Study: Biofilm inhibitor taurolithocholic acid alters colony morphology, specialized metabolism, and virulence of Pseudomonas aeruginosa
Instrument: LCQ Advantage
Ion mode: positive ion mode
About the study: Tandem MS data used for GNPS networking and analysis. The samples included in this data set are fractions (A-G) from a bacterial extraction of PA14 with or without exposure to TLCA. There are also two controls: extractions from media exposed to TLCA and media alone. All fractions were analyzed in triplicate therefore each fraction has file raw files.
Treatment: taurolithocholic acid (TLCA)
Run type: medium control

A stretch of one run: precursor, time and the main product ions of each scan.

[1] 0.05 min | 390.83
mz_array = { 148.97, 166.69, 278.62, 260.58, 164.96, 223.86, 112.68 };
intensity_array = { 100, 55, 20, 13, 6, 5, 3 };

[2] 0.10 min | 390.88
mz_array = { 149.02, 166.86, 278.75, 372.74, 298.67, 259.58, 260.48, 112.76 };
intensity_array = { 100, 76, 35, 21, 8, 8, 6, 4 };

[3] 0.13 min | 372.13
mz_array = { 355.78, 284.81, 258.67, 372.16, 260.14, 285.57, 147.75, 240.69, 259.41 };
intensity_array = { 100, 15, 12, 8, 6, 6, 5, 3, 3 };

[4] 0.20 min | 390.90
mz_array = { 148.94, 166.78, 278.72, 260.08, 373.34, 251.32 };
intensity_array = { 100, 73, 36, 28, 6, 4 };

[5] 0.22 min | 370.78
mz_array = { 354.75, 284.70, 258.66, 283.29 };
intensity_array = { 100, 26, 15, 2 };

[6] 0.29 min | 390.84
mz_array = { 148.96, 166.68, 278.77, 260.50, 112.59, 259.13 };
intensity_array = { 100, 67, 56, 20, 14, 5 };

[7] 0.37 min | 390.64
mz_array = { 149.01, 260.49, 278.58, 166.54, 297.86, 258.63, 204.43, 279.21, 112.85 };
intensity_array = { 100, 12, 11, 10, 6, 5, 4, 3, 2 };

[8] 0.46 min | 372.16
mz_array = { 355.87, 354.77, 356.66, 285.56, 241.46, 245.15, 128.87 };
intensity_array = { 100, 11, 11, 10, 10, 7, 3 };

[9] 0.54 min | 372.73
mz_array = { 356.74, 355.59, 266.89, 146.83, 286.66, 128.98 };
intensity_array = { 100, 67, 11, 10, 5, 5 };

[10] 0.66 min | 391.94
mz_array = { 149.05, 278.72, 166.73, 228.69, 112.60, 372.83, 167.80, 135.43, 260.71, 277.75, 149.96, 279.80 };
intensity_array = { 100, 79, 68, 31, 11, 9, 5, 4, 3, 3, 3, 2 };

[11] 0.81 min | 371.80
mz_array = { 354.78, 355.82, 258.67, 284.53, 240.63, 267.46 };
intensity_array = { 100, 56, 19, 11, 3, 2 };

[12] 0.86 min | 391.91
mz_array = { 149.08, 278.68, 166.62, 260.72, 259.63, 228.18, 150.02, 167.71, 280.21 };
intensity_array = { 100, 78, 56, 27, 13, 9, 7, 6, 5 };

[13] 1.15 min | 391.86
mz_array = { 149.00, 278.73, 166.76, 260.31, 280.09, 165.40, 355.54, 302.32, 167.77, 112.66 };
intensity_array = { 100, 59, 41, 8, 6, 6, 6, 5, 5, 3 };

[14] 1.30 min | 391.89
mz_array = { 149.01, 278.60, 166.73, 149.74, 260.65, 173.14, 279.59 };
intensity_array = { 100, 97, 63, 15, 9, 2, 2 };

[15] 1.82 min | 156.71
mz_array = { 138.83, 156.97, 96.96, 68.56, 110.78, 66.96, 82.82, 137.49, 111.95 };
intensity_array = { 100, 40, 22, 14, 13, 10, 8, 5, 5 };

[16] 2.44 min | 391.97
mz_array = { 149.03, 278.74, 166.76, 260.56, 112.69, 259.62, 150.13, 279.65, 165.98 };
intensity_array = { 100, 72, 51, 19, 5, 4, 4, 3, 3 };

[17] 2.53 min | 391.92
mz_array = { 149.00, 278.78, 166.72, 260.51, 112.49, 278.10, 259.35 };
intensity_array = { 100, 66, 40, 14, 5, 5, 3 };

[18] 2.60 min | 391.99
mz_array = { 148.99, 278.73, 166.71, 260.56, 259.63, 112.49, 149.79, 167.75, 277.57 };
intensity_array = { 100, 69, 59, 18, 10, 3, 2, 2, 2 };

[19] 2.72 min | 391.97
mz_array = { 148.99, 278.72, 166.71, 260.37, 279.81, 112.71, 259.13, 277.50, 150.05 };
intensity_array = { 100, 73, 61, 25, 5, 4, 3, 2, 2 };

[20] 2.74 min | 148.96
mz_array = { 116.68, 134.45, 101.69, 130.59, 84.00, 81.00, 136.83, 137.71, 102.49 };
intensity_array = { 100, 21, 12, 8, 8, 5, 3, 3, 2 };

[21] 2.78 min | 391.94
mz_array = { 148.98, 278.72, 166.76, 260.41, 112.66, 258.79 };
intensity_array = { 100, 77, 45, 14, 4, 2 };

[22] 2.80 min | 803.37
mz_array = { 412.99, 766.67, 726.37, 325.04, 784.81 };
intensity_array = { 100, 14, 12, 10, 3 };

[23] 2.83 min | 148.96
mz_array = { 116.61, 134.52, 129.68, 92.84, 115.44, 131.25, 72.93, 102.91, 106.79 };
intensity_array = { 100, 18, 12, 11, 8, 6, 4, 4, 2 };

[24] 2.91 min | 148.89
mz_array = { 116.68, 134.58, 104.69, 133.34, 130.12, 130.83, 71.53, 120.90, 83.78 };
intensity_array = { 100, 42, 17, 14, 10, 8, 7, 5, 5 };

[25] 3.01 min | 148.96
mz_array = { 116.63, 134.49, 132.02, 108.03, 117.28, 130.49, 135.53, 129.84, 120.83, 101.96, 119.95 };
intensity_array = { 100, 78, 13, 11, 10, 10, 10, 10, 8, 5, 3 };

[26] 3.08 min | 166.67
mz_array = { 152.59, 148.77, 134.75, 119.90, 136.66, 107.00, 86.80, 117.38, 151.52, 104.82, 73.83, 166.74 };
intensity_array = { 100, 77, 58, 33, 21, 18, 13, 10, 9, 8, 7, 3 };

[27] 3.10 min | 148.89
mz_array = { 116.74, 115.95, 134.43, 130.68, 129.71, 120.87 };
intensity_array = { 100, 55, 54, 28, 15, 4 };

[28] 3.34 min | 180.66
mz_array = { 162.70, 133.50, 122.78, 148.99, 165.44, 104.87, 153.88, 147.62, 164.51, 120.87, 136.50, 163.68, 126.39 };
intensity_array = { 100, 38, 36, 35, 27, 23, 13, 7, 7, 5, 5, 4, 4 };

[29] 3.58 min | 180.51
mz_array = { 162.84, 165.56, 147.52, 133.74, 106.14, 149.62, 136.69, 146.67, 163.89, 166.75, 104.69, 135.35, 122.77, 145.68, 120.78 };
intensity_array = { 100, 40, 15, 14, 13, 11, 8, 6, 5, 4, 4, 4, 4, 3, 3 };

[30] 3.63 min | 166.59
mz_array = { 148.81, 119.97, 152.69, 134.65, 150.67, 147.75, 104.86, 71.87, 74.66, 133.20, 80.80, 122.31 };
intensity_array = { 100, 69, 63, 46, 28, 23, 18, 13, 13, 12, 11, 3 };
